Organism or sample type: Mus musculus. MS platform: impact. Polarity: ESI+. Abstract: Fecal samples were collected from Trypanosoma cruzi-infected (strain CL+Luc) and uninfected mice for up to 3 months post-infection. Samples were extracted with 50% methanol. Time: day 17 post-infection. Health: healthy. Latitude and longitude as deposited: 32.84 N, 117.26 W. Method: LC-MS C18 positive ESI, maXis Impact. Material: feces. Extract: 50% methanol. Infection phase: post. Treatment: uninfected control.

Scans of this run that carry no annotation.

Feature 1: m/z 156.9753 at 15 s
```
110.076  999;
83.066  485;
93.048  216;
82.058  139;
81.051  131;
95.066  75;
70.072  46;
111.078  40
```

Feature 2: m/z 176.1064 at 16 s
```
70.071  999;
113.075  496;
159.082  102;
114.060  86;
116.075  52;
71.074  39;
86.065  39;
68.056  35
```

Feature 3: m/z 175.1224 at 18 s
```
70.071  999;
130.100  147;
113.076  139;
116.076  133;
114.059  65;
131.023  59;
175.122  54;
71.077  52;
158.096  49;
101.013  46;
113.015  44;
119.025  39;
84.050  38;
159.078  37;
116.024  35;
98.064  32;
86.996  32
```

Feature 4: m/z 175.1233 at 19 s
```
70.072  999;
113.076  200;
130.101  163;
116.076  137;
159.081  96;
131.023  82;
98.064  78;
143.025  62;
119.024  57;
175.126  57;
128.025  56;
87.052  55;
84.965  54;
162.998  45;
128.112  44;
149.032  40;
84.086  38;
98.013  38;
116.025  38;
135.002  37;
155.022  36;
158.100  36;
71.055  33;
113.014  32
```

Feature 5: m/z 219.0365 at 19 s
```
147.018  999;
129.008  994;
119.024  825;
101.013  612;
131.023  412;
143.024  393;
161.034  356;
137.034  293;
162.999  157;
173.034  150;
113.014  150;
155.023  132;
130.010  119;
120.024  116;
159.019  112;
149.030  112;
171.031  104;
83.003  104;
103.012  103;
149.019  103;
189.037  102;
84.965  96;
144.035  96;
148.020  86;
153.014  85;
121.023  84;
111.009  80;
142.038  77
```

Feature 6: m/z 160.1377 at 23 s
```
160.138  999;
101.064  315;
86.999  160;
131.025  145;
70.072  142;
60.089  137;
84.049  134;
83.053  96;
121.038  92;
119.023  89;
115.029  81;
151.051  67;
105.008  67;
101.016  62;
149.034  61;
137.036  54
```

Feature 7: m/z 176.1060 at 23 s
```
70.071  999;
113.076  511;
159.079  117;
116.075  106;
98.065  82;
114.058  73;
72.086  69;
84.965  66;
130.101  54;
131.022  51;
84.088  45;
143.023  39;
171.027  37;
87.050  36;
149.032  34;
173.034  33;
174.116  33;
146.037  33;
119.026  32;
71.075  31;
158.096  31;
113.013  30
```

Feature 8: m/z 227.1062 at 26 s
```
137.051  999;
112.055  394;
84.050  221;
116.075  208;
135.097  177;
136.103  165;
70.072  137;
149.111  137;
142.089  117;
165.106  102;
138.052  101;
110.078  96;
125.076  90;
205.024  78;
110.039  74;
95.031  72;
197.038  70;
98.999  55;
166.116  53;
123.016  51;
209.131  49;
169.004  49;
84.085  48;
195.040  48;
187.014  47;
105.007  46;
196.064  46;
150.098  45
```

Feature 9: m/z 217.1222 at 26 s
```
116.076  999;
70.071  554;
86.101  321;
74.066  310;
147.018  301;
129.008  273;
101.012  273;
143.024  258;
119.023  205;
84.085  204;
131.023  148;
84.051  127;
195.041  121;
84.964  112;
149.033  111;
177.030  111;
161.032  106;
137.033  92;
189.045  90;
160.053  89;
114.059  75;
140.041  75;
173.032  75;
105.009  74;
144.037  74;
133.038  72;
172.098  71;
170.035  70
```

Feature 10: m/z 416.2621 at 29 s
```
303.179  999;
285.168  321;
304.181  273;
321.190  203;
275.184  144;
305.178  141;
286.165  101;
86.102  100;
172.086  88;
319.157  81;
132.106  74;
257.173  68;
322.191  66;
190.096  63;
208.106  50;
287.163  46;
276.186  39;
337.167  35;
191.079  33;
224.085  31
```

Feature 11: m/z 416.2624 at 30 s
```
303.179  999;
285.169  328;
304.181  291;
321.190  241;
275.184  172;
305.178  144;
86.102  127;
286.166  110;
132.106  109;
172.086  108;
319.157  81;
190.097  69;
257.174  64;
287.164  59;
208.107  59;
322.192  53;
258.159  44;
276.186  41;
224.084  38;
323.188  37;
207.122  36;
239.162  36;
337.168  34;
267.159  30
```

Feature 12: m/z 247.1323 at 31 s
```
86.101  999;
116.075  864;
84.050  454;
132.106  392;
70.071  225;
84.087  159;
147.018  143;
72.087  123;
119.023  112;
118.091  106;
102.061  102;
195.036  80;
143.023  75;
227.105  74;
172.085  66;
113.014  61;
177.030  58;
101.013  57;
112.058  57;
181.102  57;
87.108  55;
151.093  55;
153.045  51;
85.052  48;
129.008  48;
161.036  44;
137.032  43;
218.094  43
```

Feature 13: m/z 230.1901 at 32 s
```
100.081  999;
114.097  185;
86.102  117;
230.190  116;
196.064  59;
116.076  57;
184.138  56;
84.087  54;
101.085  54;
70.072  54;
213.162  48;
105.011  47;
161.037  40;
132.108  38;
144.070  35;
186.080  35;
112.056  34;
72.054  32;
212.183  31
```

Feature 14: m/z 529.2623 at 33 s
```
204.091  999;
186.080  551;
236.116  330;
126.060  319;
144.070  266;
138.059  181;
168.070  109;
205.095  102;
187.083  57;
132.106  51;
527.163  36;
289.164  32;
86.103  32;
182.087  32;
127.063  32
```

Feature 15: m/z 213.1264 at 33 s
```
70.071  999;
203.055  391;
84.966  241;
185.045  210;
116.076  130;
167.034  119;
110.074  99;
142.037  73;
84.085  67;
160.051  67;
68.055  66;
153.012  62;
186.101  61;
160.071  57;
125.077  56;
182.984  52;
213.127  52;
119.024  51;
169.033  51;
204.060  51;
158.056  49
```

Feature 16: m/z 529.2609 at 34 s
```
204.090  999;
186.080  559;
126.059  322;
236.116  309;
144.070  294;
138.060  184;
205.094  128;
168.070  106;
187.084  50;
132.106  49;
527.155  33;
86.102  32;
287.146  30
```

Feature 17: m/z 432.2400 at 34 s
```
319.157  999;
224.083  448;
301.130  408;
337.167  374;
206.074  240;
232.107  233;
273.133  230;
188.063  187;
320.158  175;
302.128  173;
132.106  164;
303.125  164;
86.101  116;
300.179  102;
255.123  96;
214.095  95;
129.106  87;
338.170  85;
147.115  85;
170.052  84;
136.078  76;
322.141  73;
130.092  71;
207.057  71;
189.061  66;
275.132  61;
321.136  58;
116.076  55
```

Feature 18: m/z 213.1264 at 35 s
```
203.055  999;
70.071  640;
185.045  382;
167.035  328;
84.966  194;
84.087  153;
204.058  149;
116.076  135;
205.052  109;
177.030  105;
213.128  89;
110.076  74;
186.046  70;
165.003  68;
183.011  63;
102.976  60;
201.021  59;
142.037  54;
125.076  53;
169.035  53;
84.049  43;
187.040  42;
163.991  40;
178.029  40;
153.013  40;
157.048  40;
131.036  38;
126.027  38
```

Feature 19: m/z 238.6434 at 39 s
```
146.064  999;
84.086  521;
136.078  397;
203.055  359;
130.089  265;
129.106  241;
86.102  236;
193.137  222;
119.053  186;
91.059  181;
128.053  151;
147.117  144;
205.052  132;
84.048  126;
147.067  117;
130.071  114;
118.069  110;
70.072  108;
150.060  107;
110.077  106;
176.073  98;
204.056  80;
84.964  79;
195.036  78;
185.045  76;
137.051  75;
72.086  73;
132.050  73
```

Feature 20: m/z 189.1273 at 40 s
```
86.102  999;
84.086  183;
69.077  147;
149.061  115;
70.074  91;
121.972  82;
139.001  61;
84.050  54;
130.072  52;
140.113  51;
144.145  47;
94.045  46;
96.086  46
```

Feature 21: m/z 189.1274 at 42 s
```
86.102  999;
69.076  170;
84.087  125;
110.077  56;
176.987  50;
121.973  46;
147.118  43;
130.093  38;
82.071  37;
116.074  37;
124.116  36;
70.072  36;
149.064  35;
104.056  34
```

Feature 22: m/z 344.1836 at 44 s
```
136.066  999;
162.059  250;
169.138  178;
70.072  96;
238.005  94;
301.994  75;
256.015  73;
137.067  65;
81.039  60;
219.995  53;
264.037  47;
86.101  43;
204.045  42;
273.997  42;
175.124  41;
129.108  40;
84.088  35;
116.075  35;
148.066  34;
143.122  33;
320.004  32
```

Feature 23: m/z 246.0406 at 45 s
```
162.060  999;
163.064  496;
134.064  372;
208.030  264;
84.086  228;
190.021  220;
226.042  208;
209.036  178;
236.028  168;
70.071  163;
116.076  161;
207.024  160;
152.076  156;
116.052  150;
130.092  147;
218.014  140;
86.103  139;
127.090  130;
112.117  126;
144.052  112;
172.011  110;
175.120  105;
159.064  95;
84.052  95;
117.059  91;
100.078  86;
135.069  85;
191.025  84
```

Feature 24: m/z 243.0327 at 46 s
```
162.059  999;
134.064  220;
208.033  185;
190.021  129;
226.042  100;
163.063  97;
144.049  90;
116.054  86;
236.027  84;
238.006  65;
172.011  65;
200.006  45;
219.996  44;
218.017  40;
185.046  36;
199.043  33;
207.024  32;
164.039  31
```

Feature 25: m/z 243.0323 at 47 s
```
162.059  999;
134.064  199;
208.032  193;
190.021  121;
163.063  101;
144.050  90;
116.054  81;
226.041  79;
172.011  74;
236.027  68;
218.016  59;
199.043  50;
200.005  48;
185.046  48;
238.005  40;
219.996  38;
133.056  31;
188.036  31
```

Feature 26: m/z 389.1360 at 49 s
```
120.085  999;
166.090  633;
121.088  105;
162.059  72;
167.093  70;
149.064  49;
131.053  40;
103.059  30
```

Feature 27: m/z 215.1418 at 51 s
```
116.075  999;
72.086  398;
70.071  263;
84.086  145;
84.965  91;
130.091  69;
86.101  32;
110.075  31
```

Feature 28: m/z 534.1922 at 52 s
```
369.114  999;
240.057  766;
222.047  562;
387.124  315;
204.036  197;
370.120  153;
166.090  135;
120.085  120;
137.051  108;
178.057  97;
153.046  84;
223.050  77;
241.061  73;
388.126  70;
196.069  69;
351.104  57;
316.104  48;
152.061  39;
371.113  39;
532.280  37;
531.297  36;
176.043  33;
175.122  33;
160.047  31
```

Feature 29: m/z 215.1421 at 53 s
```
116.075  999;
72.087  447;
70.071  303;
84.965  66;
130.090  57;
84.086  55;
86.102  37;
129.106  31;
102.975  31
```

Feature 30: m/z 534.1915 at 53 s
```
369.114  999;
240.057  691;
222.046  522;
387.125  334;
370.119  244;
204.036  243;
166.089  224;
153.045  208;
120.085  155;
178.057  110;
137.051  103;
196.068  100;
241.063  59;
351.103  59;
532.310  59;
388.125  56;
531.303  56;
147.117  44;
223.050  42;
418.228  36;
316.108  36;
176.042  35;
154.044  30
```

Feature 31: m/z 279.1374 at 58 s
```
120.086  999;
235.184  770;
151.128  419;
70.071  206;
236.188  180;
219.189  131;
84.086  112;
110.077  100;
84.050  97;
232.113  93;
103.060  82;
233.170  78;
121.090  74;
136.079  65;
130.092  65;
235.956  60;
234.170  56;
235.134  51;
129.106  49;
147.049  48;
152.131  48;
162.059  47;
147.117  45;
175.125  44;
86.104  42;
102.062  42;
150.117  42;
174.060  41
```

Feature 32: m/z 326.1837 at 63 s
```
110.076  999;
219.032  345;
132.085  243;
201.024  202;
120.086  174;
195.092  160;
183.011  154;
264.130  135;
292.120  112;
167.097  99;
165.001  90;
166.090  89;
178.091  86;
116.076  72;
84.086  70;
310.133  67;
93.050  66;
324.198  66;
83.066  60;
246.117  53;
279.174  52;
244.101  51;
111.081  50;
130.069  49;
198.094  49;
136.080  44;
156.083  42;
326.186  42
```

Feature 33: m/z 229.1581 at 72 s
```
70.071  999;
146.065  202;
84.086  189;
220.031  122;
86.103  109;
202.020  96;
229.159  83;
128.054  83;
110.074  55;
192.054  51;
120.086  44;
147.064  37;
91.059  34;
132.105  33;
203.030  33;
130.091  32;
184.010  32
```

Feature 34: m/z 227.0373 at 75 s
```
146.064  999;
128.054  334;
220.031  287;
192.052  176;
202.022  166;
70.072  115;
184.010  100;
183.050  94;
118.070  91;
147.067  87;
117.061  83;
145.057  72;
172.043  61;
120.085  49;
222.012  49;
184.972  43;
174.990  39;
84.088  31
```

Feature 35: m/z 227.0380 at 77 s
```
146.064  999;
128.054  384;
220.031  245;
192.053  186;
202.021  171;
147.067  112;
183.048  110;
118.069  108;
184.010  88;
172.044  67;
174.988  65;
145.056  64;
117.061  60;
120.085  50;
84.087  44;
222.009  44;
184.969  42;
70.071  38;
148.045  37;
163.064  31
```

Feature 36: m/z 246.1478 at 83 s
```
86.102  999;
132.106  820;
143.122  269;
110.076  167;
120.084  154;
84.087  131;
189.127  123;
87.062  109;
130.090  90;
103.060  65;
175.123  65;
234.958  62;
116.076  61;
133.109  54;
156.078  54;
84.048  54;
146.065  53;
147.116  53;
70.072  51;
72.088  45;
185.035  45;
136.079  41;
104.057  41
```

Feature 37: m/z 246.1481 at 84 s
```
86.101  999;
132.106  599;
143.122  358;
110.077  303;
84.086  220;
116.075  186;
130.089  186;
120.085  173;
189.127  121;
136.081  119;
146.066  107;
70.068  101;
72.087  95;
115.056  89;
84.049  78;
183.118  78;
103.058  77;
133.106  73;
234.957  66;
87.054  64;
87.106  64;
129.108  64;
216.941  58;
221.064  58;
130.062  58;
222.011  54;
140.009  53
```

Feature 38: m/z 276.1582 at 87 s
```
234.955  999;
132.107  339;
252.967  279;
216.945  253;
86.102  217;
143.121  151;
235.954  124;
198.934  120;
189.127  110;
236.954  87;
84.086  82;
117.074  77;
120.083  71;
158.096  65;
145.062  54;
84.051  53;
136.081  53;
213.924  51;
110.075  47;
254.027  44;
193.053  37;
236.016  36;
169.939  34;
130.091  33;
240.076  31;
252.044  31
```

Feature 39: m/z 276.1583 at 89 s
```
234.955  999;
132.106  862;
86.102  725;
143.123  317;
252.964  295;
189.126  213;
216.944  194;
198.935  185;
235.952  167;
117.070  138;
120.085  100;
130.090  91;
236.956  88;
175.122  81;
84.086  72;
107.054  65;
171.116  61;
84.048  57;
129.107  57;
145.063  56;
136.081  53;
259.148  52;
240.075  48;
257.977  46;
159.097  44;
110.077  43;
162.056  43;
203.942  43
```

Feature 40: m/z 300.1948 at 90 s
```
70.071  999;
183.154  624;
186.094  503;
221.062  357;
86.101  311;
110.076  231;
129.107  228;
203.145  220;
185.085  215;
108.073  204;
152.060  192;
159.121  172;
84.087  132;
248.943  120;
102.059  119;
147.117  110;
175.123  109;
230.934  106;
162.058  103;
130.091  99;
130.071  95;
131.089  86;
204.034  81;
136.078  79;
212.921  77;
120.084  77;
100.081  74;
84.047  72
```

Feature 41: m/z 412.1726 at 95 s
```
203.106  999;
140.075  429;
159.096  379;
136.080  357;
182.084  249;
293.117  244;
168.070  217;
185.096  203;
158.084  170;
247.114  168;
130.055  157;
165.061  153;
157.079  144;
370.884  142;
204.108  135;
215.146  131;
74.067  121;
231.103  112;
102.060  110;
142.071  92;
170.066  88;
352.875  78;
101.075  76;
331.138  70;
84.051  68;
156.083  67;
213.090  67;
368.887  61
```

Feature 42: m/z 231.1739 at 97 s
```
86.102  999;
70.071  220;
84.086  175;
130.091  76;
69.075  67;
118.070  52;
147.114  51;
84.964  51;
87.105  47;
110.075  46;
74.068  45;
145.022  40;
84.051  37;
130.072  36;
216.944  35;
118.952  33;
120.085  31
```

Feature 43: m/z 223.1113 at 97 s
```
120.085  999;
103.059  122;
84.086  102;
137.113  82;
130.092  76;
86.101  75;
121.089  72;
174.990  66;
166.092  61;
107.055  52;
131.053  39;
176.985  37;
205.134  36;
179.004  35;
150.060  35;
72.087  32
```

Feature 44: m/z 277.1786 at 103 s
```
100.080  999;
234.956  976;
118.091  920;
252.966  380;
136.081  346;
216.945  259;
123.083  189;
259.147  143;
236.956  140;
198.938  133;
72.086  133;
175.092  130;
91.060  118;
82.069  117;
101.084  111;
181.042  111;
120.087  108;
70.070  93;
146.062  87;
169.936  83;
84.086  82;
130.069  81;
116.077  74;
110.078  71;
248.951  70;
158.015  69;
86.102  67;
128.077  67
```

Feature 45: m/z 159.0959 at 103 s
```
130.069  999;
117.061  986;
132.087  609;
115.059  561;
159.094  264;
142.069  183;
143.076  139;
133.984  129;
116.054  123;
131.074  119;
105.075  117;
106.998  100;
79.002  94;
142.991  92;
140.057  73;
72.990  69;
141.060  65;
157.084  63;
124.981  59;
118.065  57;
103.059  52;
156.979  52
```

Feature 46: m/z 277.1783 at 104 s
```
234.955  999;
136.080  987;
100.081  815;
118.091  698;
119.055  333;
116.074  280;
216.946  257;
91.059  245;
252.967  205;
198.932  185;
235.952  149;
120.086  132;
123.081  122;
84.087  102;
175.091  100;
70.070  83;
259.150  82;
82.071  78;
236.955  78;
128.075  67;
130.071  67;
86.102  63;
110.077  63;
114.061  61;
147.048  61;
118.070  59;
146.065  57;
169.933  57
```

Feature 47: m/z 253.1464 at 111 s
```
234.955  999;
120.086  365;
216.943  266;
198.933  144;
148.116  135;
84.087  96;
236.953  94;
136.081  86;
175.126  64;
174.988  59;
103.062  56;
110.077  50;
130.093  48;
70.071  45;
163.032  36;
235.951  34;
168.927  31
```

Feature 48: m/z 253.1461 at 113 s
```
234.956  999;
120.084  200;
216.946  165;
198.934  137;
148.116  99;
235.957  65;
84.086  64;
236.955  57;
174.989  53;
130.091  50;
110.074  43;
103.059  35
```

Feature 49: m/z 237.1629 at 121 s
```
234.955  999;
132.086  385;
216.944  308;
121.068  305;
198.936  215;
107.054  184;
84.086  165;
149.064  142;
213.012  142;
105.077  101;
130.089  95;
220.135  93;
192.102  92;
120.084  92;
203.940  91;
86.102  89;
110.076  89;
147.117  87;
130.068  85;
231.022  81;
183.915  80;
113.112  78;
141.107  77;
201.918  72;
72.086  70;
133.089  70;
151.010  66;
201.126  64
```

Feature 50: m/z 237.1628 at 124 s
```
234.955  999;
216.943  242;
132.085  180;
198.934  165;
149.064  162;
121.071  139;
84.086  92;
231.021  91;
130.092  80;
220.136  77;
201.928  76;
120.086  75;
107.054  70;
72.086  61;
70.073  60;
192.101  58;
185.934  55;
213.015  55;
156.107  52;
130.066  51;
147.120  51;
110.076  50;
175.122  50;
105.072  46;
133.091  45;
203.945  45;
124.046  45;
141.105  44
```

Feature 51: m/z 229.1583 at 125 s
```
116.075  999;
86.102  699;
70.072  304;
117.078  87;
110.076  81;
69.076  66;
158.094  51;
174.987  46;
84.088  46;
120.087  40;
130.091  36;
175.123  32
```
